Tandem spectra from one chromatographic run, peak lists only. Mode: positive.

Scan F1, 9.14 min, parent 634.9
123.0 [18]
135.0 [12]
159.0 [37]
163.0 [19]
209.0 [13]
218.1 [14]
220.1 [12]
227.0 [100]
228.0 [12]
235.1 [11]
297.2 [12]
297.2 [18]
300.2 [14]
301.1 [12]
362.9 [17]
366.9 [15]
382.2 [14]
439.5 [12]
488.8 [16]
517.4 [14]
528.8 [13]
615.5 [13]

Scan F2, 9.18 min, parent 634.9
159.0 [30]
197.1 [13]
201.0 [11]
220.5 [9]
227.0 [100]
228.0 [12]
237.1 [10]
279.1 [15]
295.1 [14]
297.1 [10]
301.1 [13]
305.2 [12]
353.2 [11]
362.9 [16]
390.8 [35]
401.2 [12]
456.8 [12]
510.8 [9]
535.9 [11]
554.3 [10]
576.3 [11]
633.2 [10]

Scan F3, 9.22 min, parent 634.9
133.1 [12]
159.0 [25]
160.0 [12]
227.0 [100]
228.0 [21]
229.5 [11]
236.9 [13]
279.2 [15]
294.9 [18]
295.2 [13]
328.8 [13]
336.9 [13]
362.9 [10]
367.2 [14]
379.2 [12]
386.0 [14]
390.9 [11]
430.9 [10]
458.8 [10]
474.4 [10]
517.3 [10]
519.8 [12]

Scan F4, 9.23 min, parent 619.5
155.0 [34]
197.1 [24]
283.2 [23]
284.2 [22]
291.2 [22]
298.9 [23]
310.9 [19]
337.2 [21]
337.2 [19]
339.3 [80]
340.3 [23]
346.9 [19]
357.2 [20]
391.3 [21]
444.4 [19]
478.0 [25]
544.4 [23]
617.4 [26]
617.5 [19]
617.6 [19]
619.4 [22]
619.5 [100]

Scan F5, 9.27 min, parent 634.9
159.0 [21]
161.0 [9]
201.0 [9]
226.8 [9]
227.0 [100]
229.0 [7]
229.4 [7]
247.2 [9]
277.1 [6]
278.9 [8]
295.2 [8]
299.1 [7]
362.9 [17]
386.0 [6]
411.8 [9]
434.9 [7]
458.9 [6]
459.4 [7]
498.9 [8]
574.9 [7]
580.2 [7]
632.6 [7]

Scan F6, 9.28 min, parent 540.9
135.0 [47]
147.0 [36]
201.0 [100]
203.0 [22]
209.1 [36]
237.1 [43]
275.2 [30]
285.2 [29]
292.9 [27]
329.2 [27]
338.8 [24]
339.1 [25]
362.2 [18]
420.8 [30]
429.9 [25]
501.4 [32]
502.5 [24]
519.8 [22]
535.1 [21]
538.6 [20]
540.6 [22]
540.8 [16]

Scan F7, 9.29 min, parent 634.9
159.0 [21]
173.1 [10]
174.9 [12]
223.1 [7]
227.0 [100]
294.9 [8]
294.9 [11]
295.2 [8]
295.9 [8]
356.4 [8]
362.9 [10]
363.9 [7]
366.9 [11]
414.8 [8]
474.0 [7]
493.2 [8]
545.5 [8]
575.3 [7]
576.3 [7]
577.4 [6]
632.4 [8]
634.7 [9]

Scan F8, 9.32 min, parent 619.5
86.6 [16]
139.0 [14]
147.0 [16]
159.0 [16]
281.1 [19]
298.9 [15]
299.1 [21]
337.2 [14]
339.3 [100]
390.9 [19]
422.8 [14]
431.3 [18]
438.5 [14]
472.8 [13]
483.4 [14]
499.4 [18]
506.9 [14]
588.8 [14]
615.3 [14]
617.5 [15]
617.5 [18]
619.5 [62]

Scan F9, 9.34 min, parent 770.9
104.7 [14]
130.0 [14]
159.0 [26]
184.1 [100]
193.1 [18]
227.0 [49]
273.1 [16]
307.2 [15]
362.9 [39]
413.3 [15]
430.9 [33]
431.9 [14]
500.3 [17]
557.7 [24]
565.3 [17]
569.8 [16]
589.5 [20]
625.8 [23]
629.5 [19]
731.0 [14]
767.6 [15]
768.5 [19]

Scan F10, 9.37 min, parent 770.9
147.0 [32]
159.0 [30]
159.0 [28]
164.0 [24]
168.0 [26]
184.1 [91]
227.0 [100]
235.1 [26]
294.9 [51]
340.3 [27]
362.9 [53]
398.5 [52]
413.3 [53]
430.9 [68]
446.3 [26]
520.9 [25]
568.8 [32]
648.8 [25]
656.5 [28]
707.5 [27]
767.6 [42]
768.5 [26]

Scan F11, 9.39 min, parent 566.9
159.0 [56]
183.2 [8]
201.0 [14]
218.9 [11]
227.0 [100]
229.0 [9]
241.0 [9]
291.9 [15]
300.9 [12]
322.9 [27]
341.1 [14]
343.9 [10]
358.1 [15]
362.9 [10]
363.2 [17]
390.9 [13]
391.9 [12]
392.8 [9]
394.8 [9]
456.8 [12]
550.4 [12]
564.4 [11]

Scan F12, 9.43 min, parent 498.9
50.5 [13]
159.0 [100]
161.1 [9]
162.9 [11]
201.0 [17]
227.0 [55]
230.9 [15]
240.0 [12]
240.9 [9]
242.9 [11]
278.9 [14]
295.9 [11]
298.9 [15]
300.9 [13]
322.9 [17]
323.9 [12]
371.2 [16]
388.3 [14]
390.9 [11]
415.3 [20]
497.3 [12]
497.3 [11]

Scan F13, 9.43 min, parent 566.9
111.1 [12]
123.0 [10]
148.1 [9]
159.0 [37]
199.1 [9]
220.0 [9]
227.0 [100]
228.0 [10]
229.5 [8]
238.1 [8]
294.9 [8]
294.9 [10]
310.3 [8]
321.2 [10]
322.9 [13]
334.9 [8]
337.1 [8]
365.0 [8]
385.8 [9]
390.9 [10]
401.2 [10]
566.6 [8]

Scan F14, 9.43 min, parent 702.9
159.0 [15]
184.1 [100]
185.1 [9]
201.0 [7]
223.9 [7]
227.0 [47]
249.1 [8]
266.3 [8]
271.1 [8]
276.9 [7]
279.3 [7]
294.9 [6]
339.3 [7]
362.9 [27]
409.3 [7]
428.9 [7]
430.9 [7]
452.5 [7]
482.8 [7]
498.9 [8]
549.8 [9]
652.8 [7]

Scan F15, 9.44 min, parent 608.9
132.0 [16]
137.1 [17]
159.0 [24]
174.1 [18]
191.1 [18]
201.0 [100]
204.1 [21]
227.0 [40]
263.2 [16]
271.0 [36]
288.9 [25]
300.9 [15]
336.9 [39]
385.1 [22]
395.1 [24]
431.2 [23]
441.3 [17]
502.5 [16]
541.4 [17]
556.8 [18]
606.7 [16]
606.9 [20]

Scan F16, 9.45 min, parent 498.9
91.0 [21]
123.0 [8]
159.0 [100]
159.3 [5]
201.2 [4]
227.0 [83]
238.6 [9]
297.2 [10]
300.9 [17]
312.2 [15]
322.9 [16]
329.1 [8]
333.2 [8]
338.9 [10]
436.8 [11]
437.2 [15]
440.3 [12]
464.3 [11]
497.3 [9]
498.6 [4]

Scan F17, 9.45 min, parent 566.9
91.0 [9]
137.1 [7]
159.0 [31]
162.9 [7]
205.1 [9]
227.0 [100]
228.0 [8]
230.9 [8]
251.1 [9]
273.1 [7]
295.0 [8]
298.9 [7]
300.9 [7]
322.9 [10]
334.9 [8]
351.0 [7]
363.9 [7]
367.9 [8]
412.2 [8]
565.3 [9]
565.4 [6]
567.3 [8]

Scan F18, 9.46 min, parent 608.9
136.0 [21]
201.0 [100]
227.0 [34]
262.9 [18]
266.0 [50]
267.0 [15]
268.0 [20]
271.0 [17]
298.9 [15]
329.3 [14]
336.9 [16]
337.9 [14]
432.0 [16]
437.2 [16]
465.2 [22]
488.8 [28]
488.9 [16]
501.3 [15]
502.8 [19]
574.5 [15]
578.4 [25]
593.4 [21]

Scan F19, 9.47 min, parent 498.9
91.0 [8]
93.3 [4]
137.0 [6]
159.0 [100]
160.0 [8]
182.1 [10]
227.0 [41]
228.0 [11]
229.0 [10]
263.2 [11]
280.9 [12]
294.9 [6]
297.0 [10]
322.9 [8]
323.9 [4]
346.8 [5]
373.3 [6]
377.2 [9]
390.2 [11]
390.9 [6]
427.4 [9]

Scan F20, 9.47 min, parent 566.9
159.0 [28]
159.4 [7]
201.0 [6]
209.2 [7]
227.0 [100]
238.6 [6]
279.1 [8]
304.2 [6]
334.2 [8]
343.2 [11]
353.2 [9]
384.3 [8]
388.8 [6]
413.2 [7]
460.8 [7]
500.8 [8]
526.8 [8]
529.3 [11]
545.4 [7]
564.5 [6]
565.4 [15]
567.1 [6]

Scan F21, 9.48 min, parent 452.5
179.0 [6]
181.1 [5]
203.1 [8]
219.2 [10]
228.2 [6]
228.3 [6]
229.3 [9]
233.1 [8]
235.9 [5]
244.3 [7]
256.3 [5]
300.9 [8]
302.9 [8]
376.3 [6]
383.3 [6]
410.2 [6]
413.3 [7]
448.8 [6]
449.0 [11]
452.3 [9]
452.4 [6]
452.5 [100]

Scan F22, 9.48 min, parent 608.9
133.0 [14]
201.0 [100]
221.1 [13]
226.9 [20]
249.2 [13]
266.0 [12]
271.0 [11]
272.0 [12]
311.9 [11]
336.9 [15]
402.8 [15]
418.9 [12]
464.8 [11]
520.3 [11]
542.3 [18]
562.8 [11]
605.4 [21]
606.4 [12]
606.6 [12]
607.3 [11]
607.4 [12]
609.3 [13]

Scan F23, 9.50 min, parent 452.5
130.0 [5]
150.1 [6]
154.1 [9]
163.1 [7]
178.1 [10]
181.0 [6]
204.9 [8]
207.1 [7]
208.1 [11]
228.3 [10]
231.3 [11]
242.3 [10]
265.5 [11]
271.1 [10]
371.2 [7]
450.2 [8]
450.3 [6]
450.7 [4]
452.1 [2]
452.5 [100]
452.6 [7]

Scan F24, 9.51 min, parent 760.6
184.1 [100]
243.9 [26]
286.9 [30]
294.9 [40]
420.3 [31]
420.9 [25]
472.9 [24]
488.9 [25]
508.9 [25]
522.6 [30]
550.8 [25]
580.8 [25]
614.9 [25]
627.0 [36]
637.8 [25]
648.7 [25]
649.8 [24]
670.8 [25]
756.6 [29]
757.6 [40]
758.6 [26]
760.6 [73]

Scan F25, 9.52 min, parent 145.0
50.2 [29]
102.0 [32]
104.0 [100]
106.0 [47]
122.0 [82]
132.0 [32]
132.1 [32]
134.0 [77]
135.1 [40]

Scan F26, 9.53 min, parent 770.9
146.0 [22]
147.0 [17]
159.0 [17]
184.1 [29]
227.0 [100]
289.2 [16]
293.1 [17]
294.9 [21]
362.9 [40]
363.9 [22]
367.2 [17]
415.1 [16]
430.9 [56]
498.9 [16]
500.9 [22]
504.7 [15]
544.9 [15]
627.5 [18]
642.2 [16]
767.6 [29]
767.7 [20]
768.5 [28]

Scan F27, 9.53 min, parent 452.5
123.0 [14]
155.1 [14]
163.2 [13]
177.1 [16]
181.9 [13]
201.0 [9]
240.1 [11]
289.1 [16]
293.1 [14]
301.2 [9]
322.1 [9]
323.9 [14]
332.2 [8]
344.1 [9]
399.1 [11]
404.8 [15]
410.4 [17]
437.5 [14]
450.0 [8]
450.5 [8]
452.5 [100]
452.6 [10]

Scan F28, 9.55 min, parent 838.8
208.0 [14]
227.0 [100]
228.0 [15]
294.9 [21]
365.3 [14]
430.9 [69]
431.0 [14]
431.9 [21]
432.9 [22]
498.9 [42]
502.5 [18]
523.6 [18]
524.9 [18]
565.1 [15]
570.9 [15]
601.5 [14]
633.3 [14]
638.8 [20]
751.6 [14]
766.6 [17]
776.6 [15]
836.7 [18]

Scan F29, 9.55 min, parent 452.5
121.1 [28]
135.0 [19]
150.1 [18]
153.1 [16]
164.9 [14]
169.0 [17]
177.1 [21]
186.9 [13]
198.2 [24]
228.3 [25]
242.3 [16]
249.9 [19]
293.1 [18]
305.3 [12]
367.3 [13]
385.2 [20]
393.2 [18]
393.2 [23]
440.8 [19]
450.3 [12]
452.4 [24]
452.5 [100]

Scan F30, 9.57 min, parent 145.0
104.0 [96]
106.0 [47]
116.6 [5]
122.0 [97]
131.1 [59]
132.0 [50]
134.0 [100]
135.1 [44]

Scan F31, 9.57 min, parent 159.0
132.1 [28]
142.1 [20]
145.1 [80]
146.1 [100]

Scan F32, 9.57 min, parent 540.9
130.0 [32]
135.0 [18]
148.9 [15]
165.1 [16]
198.0 [15]
201.0 [100]
221.2 [17]
227.0 [12]
230.9 [12]
252.1 [14]
262.9 [16]
266.0 [14]
291.2 [14]
301.9 [19]
318.1 [20]
356.9 [14]
367.2 [14]
420.9 [17]
424.4 [15]
502.5 [14]
522.8 [22]
538.6 [12]

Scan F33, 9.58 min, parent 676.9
108.0 [23]
137.1 [17]
159.0 [18]
181.1 [24]
184.1 [24]
201.0 [100]
204.1 [21]
255.1 [22]
262.2 [18]
266.0 [24]
301.2 [22]
319.2 [29]
349.9 [19]
362.9 [20]
401.3 [20]
403.3 [22]
404.3 [19]
404.9 [20]
409.1 [20]
413.3 [17]
577.3 [24]
626.8 [20]

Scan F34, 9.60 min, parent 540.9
130.0 [44]
135.0 [45]
142.0 [25]
159.0 [33]
175.0 [40]
175.0 [31]
201.0 [100]
227.0 [69]
254.3 [36]
269.1 [30]
282.3 [26]
336.9 [39]
345.9 [28]
413.2 [32]
463.0 [28]
472.8 [34]
499.3 [37]
502.5 [27]
502.8 [31]
503.5 [40]
506.8 [28]
538.6 [31]

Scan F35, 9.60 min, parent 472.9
123.0 [21]
135.0 [42]
147.0 [27]
159.0 [21]
172.1 [29]
197.1 [26]
201.0 [100]
207.1 [32]
215.0 [10]
218.3 [16]
246.9 [28]
312.9 [20]
338.2 [27]
413.3 [20]
415.3 [17]
471.3 [25]
471.4 [19]
472.9 [11]
473.2 [23]

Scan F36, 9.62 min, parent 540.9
130.0 [32]
159.0 [20]
177.0 [16]
198.0 [30]
201.0 [100]
202.0 [17]
235.1 [19]
236.1 [15]
266.0 [16]
268.3 [14]
272.0 [16]
292.2 [20]
336.9 [16]
391.3 [19]
424.9 [15]
435.2 [17]
450.8 [16]
499.3 [14]
502.5 [17]
511.4 [13]
539.2 [16]
540.9 [25]

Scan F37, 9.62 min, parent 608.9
99.1 [15]
135.0 [17]
159.0 [17]
179.1 [13]
192.9 [20]
201.0 [100]
221.1 [15]
227.0 [32]
232.1 [16]
249.9 [17]
252.1 [19]
271.0 [15]
278.5 [13]
336.9 [29]
346.2 [15]
388.8 [14]
392.2 [14]
409.2 [23]
498.3 [22]
529.4 [17]
606.5 [18]
606.5 [16]

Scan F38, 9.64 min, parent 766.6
91.0 [28]
147.0 [27]
148.0 [36]
177.1 [33]
184.1 [100]
197.1 [40]
201.0 [27]
227.0 [64]
286.3 [27]
294.9 [30]
362.9 [50]
430.9 [60]
540.8 [30]
559.5 [31]
561.5 [42]
615.8 [29]
622.3 [30]
707.5 [53]
707.5 [85]
708.5 [56]
711.5 [36]
766.6 [82]

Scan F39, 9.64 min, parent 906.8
159.0 [18]
227.0 [24]
227.7 [14]
354.1 [15]
362.9 [19]
367.2 [17]
430.9 [100]
431.9 [13]
498.9 [28]
499.1 [15]
499.9 [17]
612.7 [26]
634.9 [25]
743.5 [13]
770.6 [14]
771.7 [21]
778.2 [17]
779.9 [15]
781.9 [14]
784.6 [14]
836.7 [13]
843.7 [13]

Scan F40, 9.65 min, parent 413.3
127.4 [5]
150.1 [100]
182.0 [42]
197.2 [14]
240.9 [37]
256.1 [35]
264.0 [35]
282.9 [33]
300.9 [31]
300.9 [39]
306.9 [32]
329.2 [41]
343.1 [26]
345.2 [47]
351.2 [34]
367.3 [10]
413.3 [50]

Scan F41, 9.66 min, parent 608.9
130.0 [17]
135.0 [13]
159.0 [13]
199.0 [16]
201.0 [100]
227.0 [12]
249.2 [17]
266.0 [17]
268.9 [13]
271.0 [15]
284.3 [12]
301.2 [13]
322.9 [12]
333.2 [14]
336.9 [28]
367.2 [13]
408.8 [13]
475.3 [16]
506.9 [11]
554.9 [12]
608.6 [14]
608.9 [12]

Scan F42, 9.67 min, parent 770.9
91.0 [22]
159.0 [33]
164.0 [26]
184.1 [100]
185.1 [53]
227.0 [76]
247.2 [24]
289.2 [34]
294.9 [33]
295.9 [23]
362.9 [61]
363.9 [35]
430.9 [34]
468.1 [24]
498.9 [53]
529.8 [27]
566.9 [22]
601.3 [29]
602.7 [22]
625.3 [23]
661.3 [27]
711.5 [45]

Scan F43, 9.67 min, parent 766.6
121.1 [27]
184.1 [28]
227.0 [75]
230.0 [29]
288.9 [26]
289.2 [28]
336.9 [25]
354.9 [36]
362.9 [66]
393.3 [28]
421.9 [31]
482.2 [31]
489.3 [33]
561.3 [26]
583.5 [53]
614.8 [31]
627.5 [34]
655.3 [25]
707.5 [100]
708.5 [72]
710.5 [26]
766.6 [50]

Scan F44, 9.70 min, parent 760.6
160.0 [28]
176.0 [23]
184.1 [100]
227.0 [22]
279.1 [19]
378.9 [23]
404.9 [18]
405.9 [21]
411.2 [20]
420.9 [21]
422.9 [18]
437.4 [19]
476.0 [18]
505.8 [23]
540.8 [19]
597.8 [20]
626.5 [18]
671.3 [19]
698.5 [18]
699.5 [20]
757.6 [24]
758.5 [18]

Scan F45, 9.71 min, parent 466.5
130.0 [12]
135.0 [12]
159.0 [19]
164.9 [12]
177.0 [18]
214.3 [13]
224.9 [14]
240.9 [10]
242.3 [12]
312.3 [14]
312.9 [12]
329.2 [10]
340.1 [10]
357.1 [10]
364.8 [15]
411.7 [7]
449.3 [18]
464.3 [11]
464.5 [3]
466.5 [100]
466.6 [18]
466.7 [6]

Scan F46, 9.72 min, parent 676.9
104.1 [18]
180.1 [24]
184.1 [39]
201.0 [100]
227.0 [21]
261.1 [19]
263.1 [21]
265.1 [18]
266.0 [26]
268.9 [21]
292.2 [21]
307.2 [20]
323.1 [17]
336.9 [39]
337.9 [17]
375.3 [18]
398.9 [19]
404.9 [30]
431.2 [19]
431.9 [21]
466.6 [18]
568.8 [19]

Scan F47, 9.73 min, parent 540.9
91.0 [28]
123.0 [29]
130.0 [22]
135.0 [50]
141.0 [27]
159.0 [50]
188.0 [28]
198.0 [49]
201.0 [100]
216.1 [26]
227.0 [48]
252.1 [20]
271.0 [25]
300.8 [27]
323.1 [26]
397.3 [22]
502.5 [48]
516.4 [26]
523.3 [25]
537.6 [22]
538.6 [21]
539.3 [26]

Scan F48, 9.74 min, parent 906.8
184.1 [25]
186.1 [35]
227.0 [100]
228.0 [27]
266.0 [32]
294.9 [46]
362.9 [59]
429.3 [33]
430.9 [76]
432.9 [30]
447.9 [25]
498.9 [38]
499.0 [37]
566.9 [25]
583.5 [39]
634.9 [44]
707.5 [29]
770.6 [28]
775.5 [34]
788.8 [26]
806.4 [29]
837.6 [30]

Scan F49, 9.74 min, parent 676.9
130.0 [15]
135.0 [14]
159.0 [32]
184.1 [30]
185.1 [23]
201.0 [100]
213.1 [13]
227.0 [23]
271.0 [37]
336.9 [17]
404.9 [13]
405.9 [14]
406.9 [12]
413.9 [12]
437.4 [15]
445.1 [16]
473.3 [14]
481.8 [15]
501.8 [15]
604.9 [14]
674.5 [15]
674.7 [18]

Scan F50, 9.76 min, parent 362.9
91.0 [45]
159.0 [100]
173.1 [28]
175.0 [24]
226.9 [24]
230.1 [16]
231.1 [14]
240.1 [38]
241.1 [20]
282.9 [18]
297.1 [22]
360.2 [16]
361.2 [16]
363.1 [11]
363.2 [28]

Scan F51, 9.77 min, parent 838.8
159.0 [23]
184.1 [24]
201.0 [19]
227.0 [78]
294.9 [35]
359.2 [18]
362.9 [91]
381.3 [18]
430.9 [100]
435.2 [17]
459.9 [20]
498.9 [30]
498.9 [33]
566.9 [25]
620.7 [24]
667.5 [18]
690.8 [18]
725.4 [17]
726.8 [20]
767.6 [17]
835.7 [21]
838.7 [23]

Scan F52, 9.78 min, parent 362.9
159.0 [97]
160.0 [63]
200.9 [41]
227.0 [59]
230.1 [30]
232.1 [37]
233.1 [60]
240.1 [37]
242.1 [46]
282.9 [44]
300.9 [57]
301.9 [15]
319.1 [42]
340.1 [32]
363.2 [33]
363.2 [100]

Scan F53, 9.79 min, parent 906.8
159.0 [23]
184.1 [23]
227.0 [35]
257.1 [19]
278.0 [20]
283.0 [24]
294.9 [20]
362.9 [58]
363.9 [24]
430.9 [100]
468.5 [20]
498.9 [55]
505.4 [20]
566.9 [20]
638.8 [22]
648.8 [20]
704.8 [22]
767.6 [39]
768.6 [27]
768.8 [22]
774.5 [21]
906.5 [20]

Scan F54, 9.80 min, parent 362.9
91.0 [16]
141.0 [14]
159.0 [100]
159.0 [5]
177.1 [23]
227.0 [41]
230.1 [35]
231.1 [15]
231.7 [5]
232.1 [16]
232.1 [13]
240.1 [14]
242.1 [14]
250.1 [14]
273.1 [12]
282.9 [9]
300.9 [13]
361.2 [16]
363.3 [25]

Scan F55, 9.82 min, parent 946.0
108.0 [10]
269.0 [10]
294.9 [11]
297.3 [9]
387.2 [9]
400.1 [9]
430.9 [9]
466.5 [100]
467.5 [9]
467.5 [20]
468.6 [8]
507.8 [9]
520.8 [8]
537.9 [8]
540.9 [9]
628.8 [9]
675.4 [15]
677.9 [9]
741.6 [9]
772.7 [10]
806.8 [12]
808.6 [8]

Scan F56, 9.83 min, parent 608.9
96.1 [10]
129.1 [11]
179.1 [8]
201.0 [100]
209.0 [10]
210.0 [9]
227.0 [10]
240.9 [8]
266.0 [11]
269.0 [9]
271.0 [9]
283.3 [10]
307.2 [8]
310.9 [9]
336.9 [16]
345.2 [10]
403.1 [9]
438.9 [10]
545.3 [9]
556.8 [9]
606.6 [9]
606.9 [9]

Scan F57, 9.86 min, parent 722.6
184.1 [19]
191.1 [16]
202.0 [15]
226.5 [15]
227.0 [47]
240.2 [18]
243.9 [16]
271.0 [16]
362.9 [14]
365.1 [14]
378.9 [14]
378.9 [17]
381.0 [15]
381.3 [17]
382.3 [15]
404.9 [14]
542.8 [18]
588.5 [14]
592.6 [15]
666.5 [16]
666.5 [20]
722.6 [100]

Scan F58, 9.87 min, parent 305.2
91.1 [29]
129.0 [33]
134.1 [41]
212.2 [74]
214.2 [37]
275.2 [39]
290.2 [34]
305.2 [100]
305.3 [19]

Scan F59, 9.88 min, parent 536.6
130.0 [25]
135.0 [11]
159.0 [13]
162.9 [11]
177.1 [9]
180.1 [10]
201.0 [16]
227.0 [9]
242.9 [9]
255.1 [11]
256.3 [11]
264.3 [11]
301.1 [9]
302.2 [12]
310.9 [12]
320.9 [9]
533.3 [9]
533.4 [9]
533.6 [10]
534.9 [9]
536.4 [10]
536.6 [100]

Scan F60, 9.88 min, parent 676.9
166.1 [18]
184.1 [51]
201.0 [100]
222.2 [15]
227.0 [22]
230.9 [15]
266.0 [14]
271.0 [26]
318.2 [14]
336.9 [24]
347.9 [15]
362.9 [15]
375.9 [15]
380.9 [19]
404.9 [14]
446.9 [15]
466.5 [15]
505.8 [14]
612.9 [14]
614.8 [15]
676.5 [16]
676.7 [18]

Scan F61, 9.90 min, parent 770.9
159.0 [22]
184.0 [13]
184.1 [37]
227.0 [100]
228.0 [15]
271.0 [15]
294.9 [57]
314.7 [15]
362.9 [70]
363.0 [14]
363.9 [14]
388.9 [15]
414.3 [13]
430.9 [69]
437.3 [13]
455.0 [14]
473.3 [15]
499.8 [15]
564.0 [14]
594.8 [13]
768.6 [16]
768.6 [13]

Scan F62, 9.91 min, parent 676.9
135.0 [19]
138.1 [15]
184.1 [16]
201.0 [100]
202.0 [21]
203.0 [18]
205.1 [17]
227.0 [60]
239.1 [25]
266.0 [39]
268.9 [17]
271.0 [34]
285.1 [19]
336.9 [53]
337.9 [19]
378.9 [15]
385.3 [20]
463.8 [21]
466.5 [26]
472.9 [18]
528.8 [18]
558.8 [16]

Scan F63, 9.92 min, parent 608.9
101.0 [12]
130.0 [12]
135.0 [12]
140.6 [11]
145.1 [13]
147.0 [11]
159.0 [20]
197.1 [11]
200.2 [13]
201.0 [100]
202.0 [12]
207.2 [14]
211.1 [12]
227.0 [23]
230.9 [11]
249.2 [11]
271.0 [13]
289.1 [13]
300.9 [13]
404.9 [12]
405.9 [11]
606.5 [13]

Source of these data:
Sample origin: Homo sapiens
Instrument: maXis
Study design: Mucus samples from cystic fibrosis patients (paired lung and sinus), non-CF sinusitis patients and healthy controls were profiled by LC-MS/MS. The design allows comparing sample site (lung vs sinus) within patients.
Preparation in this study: Mucus samples analysed by UPLC-MS/MS on a maXis QTOF instrument.
Material: sinus mucus
Data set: CF sinusitis samples
Accession: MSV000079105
